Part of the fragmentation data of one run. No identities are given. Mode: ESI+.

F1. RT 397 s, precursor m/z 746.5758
data <- data.frame(x = c(86.096, 95.089, 110.106, 140.076, 168.967, 184.074, 185.079, 200.953, 226.953, 245.232, 267.266, 336.924, 339.322, 341.310, 345.239, 538.426, 545.134, 548.532, 603.538, 605.550, 606.553, 607.568),
  relInt = c(0.10, 0.15, 0.06, 0.10, 0.08, 0.63, 0.15, 0.33, 0.12, 0.08, 0.10, 0.20, 0.07, 0.29, 0.10, 0.07, 0.08, 0.08, 0.17, 1.00, 0.52, 0.13))

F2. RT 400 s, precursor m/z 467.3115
data <- data.frame(x = c(112.077, 147.118, 181.115, 184.892, 189.042, 209.080, 289.018, 327.053, 330.281, 368.276, 376.361, 379.145, 381.225, 421.173, 425.243, 428.908, 428.994, 452.459, 464.311, 465.241, 465.433, 467.311),
  relInt = c(0.09, 0.10, 0.10, 0.10, 0.10, 0.06, 0.08, 0.09, 0.07, 0.06, 0.08, 0.07, 0.09, 0.08, 0.09, 0.07, 0.09, 0.17, 0.07, 0.16, 0.13, 1.00))

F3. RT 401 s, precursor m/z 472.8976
data <- data.frame(x = c(123.042, 135.002, 162.940, 168.998, 175.035, 200.952, 201.949, 229.149, 335.225, 339.052, 348.159, 353.098, 403.244, 430.309, 437.348, 457.326, 471.324),
  relInt = c(0.27, 0.18, 0.28, 0.22, 0.18, 1.00, 0.20, 0.24, 0.21, 0.25, 0.13, 0.41, 0.25, 0.19, 0.22, 0.17, 0.22))

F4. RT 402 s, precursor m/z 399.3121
data <- data.frame(x = c(83.064, 114.093, 128.953, 137.135, 217.112, 249.282, 257.126, 264.267, 287.126, 396.319, 397.310, 399.308),
  relInt = c(0.12, 0.08, 0.06, 0.14, 0.09, 0.06, 0.08, 0.16, 0.09, 0.06, 0.10, 1.00))

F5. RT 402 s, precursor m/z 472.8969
data <- data.frame(x = c(90.978, 123.115, 138.978, 143.092, 157.080, 200.954, 202.962, 220.996, 224.883, 229.233, 331.272, 413.244, 416.250, 429.296, 470.247, 470.390, 470.491),
  relInt = c(0.44, 0.36, 0.35, 0.30, 0.50, 1.00, 0.54, 0.52, 0.41, 0.24, 0.24, 0.31, 0.33, 0.35, 0.59, 0.25, 0.34))

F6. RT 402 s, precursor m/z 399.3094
data <- data.frame(x = c(139.075, 161.134, 183.062, 184.077, 249.140, 287.122, 302.867, 311.298, 341.261, 397.203, 399.307),
  relInt = c(0.06, 0.07, 0.04, 0.10, 0.05, 0.06, 0.07, 0.04, 0.07, 0.04, 1.00))

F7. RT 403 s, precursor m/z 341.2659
data <- data.frame(x = c(77.004, 93.070, 95.084, 98.105, 100.075, 106.090, 107.087, 108.089, 111.079, 135.114, 136.124, 140.119, 142.126, 185.176, 185.898, 212.071, 252.242, 282.164, 324.124, 339.198, 339.343, 341.264),
  relInt = c(0.10, 0.10, 0.11, 0.20, 0.10, 0.12, 0.08, 0.10, 0.16, 0.10, 0.10, 0.11, 0.09, 0.09, 0.08, 0.09, 0.10, 0.11, 0.10, 0.09, 0.09, 1.00))

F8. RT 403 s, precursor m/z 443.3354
data <- data.frame(x = c(106.966, 135.080, 184.157, 184.888, 186.913, 221.214, 237.114, 244.213, 269.154, 275.003, 305.092, 331.112, 389.300, 440.213, 440.413, 443.337),
  relInt = c(0.08, 0.10, 0.06, 0.07, 0.10, 0.10, 0.08, 0.07, 0.08, 0.11, 0.07, 0.05, 0.07, 0.09, 0.05, 1.00))

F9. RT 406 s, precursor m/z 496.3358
data <- data.frame(x = c(89.055, 90.979, 158.966, 184.891, 226.876, 226.952, 252.871, 265.098, 294.863, 307.341, 333.243, 334.290, 346.784, 357.162, 405.326, 406.337, 420.238, 420.332, 430.987, 451.328, 494.292, 494.323),
  relInt = c(0.06, 0.24, 0.72, 0.12, 0.12, 1.00, 0.05, 0.06, 0.07, 0.06, 0.06, 0.08, 0.08, 0.06, 0.08, 0.07, 0.08, 0.09, 0.09, 0.07, 0.09, 0.08))

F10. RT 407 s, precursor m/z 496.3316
data <- data.frame(x = c(90.979, 97.066, 149.133, 158.965, 160.933, 184.071, 184.892, 185.894, 226.953, 290.964, 293.177, 306.346, 354.998, 397.340, 406.228, 423.175, 433.326, 454.196, 485.942, 494.381, 494.461, 496.324),
  relInt = c(0.40, 0.12, 0.11, 0.80, 0.11, 0.11, 0.11, 0.09, 1.00, 0.13, 0.10, 0.09, 0.11, 0.09, 0.11, 0.09, 0.10, 0.09, 0.07, 0.08, 0.08, 0.77))

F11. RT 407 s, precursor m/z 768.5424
data <- data.frame(x = c(90.979, 128.960, 158.962, 164.011, 183.215, 184.075, 221.122, 226.950, 252.271, 264.275, 265.271, 362.848, 362.927, 561.508, 605.550, 606.554, 627.537, 628.596, 711.137, 725.517, 766.508, 768.554),
  relInt = c(0.12, 0.11, 0.24, 0.41, 0.11, 1.00, 0.10, 0.58, 0.21, 0.20, 0.10, 0.09, 0.12, 0.10, 0.32, 0.20, 0.35, 0.15, 0.10, 0.17, 0.15, 0.15))

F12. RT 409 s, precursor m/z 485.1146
data <- data.frame(x = c(119.087, 124.091, 128.956, 217.051, 218.921, 228.229, 237.107, 255.240, 256.263, 258.146, 283.265, 304.926, 311.151, 342.312, 349.273, 369.193, 437.259, 438.267, 482.964, 483.273, 483.329, 485.114),
  relInt = c(0.14, 0.20, 0.20, 0.19, 0.12, 0.36, 0.18, 0.39, 0.17, 0.22, 0.21, 0.18, 0.31, 0.20, 0.16, 0.17, 0.45, 0.15, 0.17, 0.15, 0.23, 1.00))

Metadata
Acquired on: maXis
Study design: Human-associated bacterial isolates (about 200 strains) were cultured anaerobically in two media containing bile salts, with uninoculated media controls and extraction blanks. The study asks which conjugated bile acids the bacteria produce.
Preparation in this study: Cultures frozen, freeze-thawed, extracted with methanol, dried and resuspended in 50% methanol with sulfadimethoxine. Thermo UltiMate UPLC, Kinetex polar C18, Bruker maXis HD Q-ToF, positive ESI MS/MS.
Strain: Clostridium cadaveris CC88A
Extract: methanol
Time: 72 h anaerobic incubation
Method: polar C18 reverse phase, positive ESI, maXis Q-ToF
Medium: fecal culture medium with bile salts
Run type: medium control
Title: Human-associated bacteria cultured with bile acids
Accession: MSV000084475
